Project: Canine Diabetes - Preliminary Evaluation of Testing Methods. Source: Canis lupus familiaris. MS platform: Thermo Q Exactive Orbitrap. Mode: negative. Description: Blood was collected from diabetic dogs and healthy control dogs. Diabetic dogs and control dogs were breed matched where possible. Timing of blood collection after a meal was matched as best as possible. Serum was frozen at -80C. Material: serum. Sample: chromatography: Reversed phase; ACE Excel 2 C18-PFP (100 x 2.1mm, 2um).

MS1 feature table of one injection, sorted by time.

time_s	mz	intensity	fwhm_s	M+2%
52	178.884	1.8e5	6	-
52	132.967	8.2e4	2	-
52	334.957	7.6e4	3	-
52	317.039	1.8e5	2	-
52	202.941	1.2e5	7	-
52	221.941	1.0e5	5	-
52	296.075	8.7e4	2	-
52	142.996	8.4e4	2	-
52	418.903	8.2e4	3	-
52	259.986	7.5e4	3	-
52	158.847	7.4e4	2	-
52	127.051	7.1e4	4	-
52	387.114	3.8e5	3	-
52	208.937	3.4e5	6	-
52	312.943	3.4e5	3	-
52	143.046	1.8e5	3	-
52	347.074	1.5e5	3	-
52	279.083	9.9e4	3	-
52	216.930	8.0e4	4	-
52	357.104	7.7e4	3	-
52	431.104	4.2e5	3	-
52	377.085	3.9e5	3	35
52	92.928	3.5e5	2	-
52	401.094	1.2e5	3	-
52	341.108	1.1e5	3	-
52	216.992	4.7e5	3	-
52	251.117	1.4e5	2	-
52	388.043	7.9e4	2	-
53	210.044	3.5e5	3	-
53	145.098	2.9e5	4	-
53	159.077	1.1e5	3	-
53	287.052	1.0e5	3	-
53	194.997	9.5e4	3	-
53	249.991	8.6e4	3	-
53	173.002	4.0e5	3	-
53	472.178	1.1e5	2	-
53	159.041	1.0e5	4	-
53	88.899	7.5e4	1	-
53	224.104	5.7e5	2	-
53	89.075	1.2e5	1	-
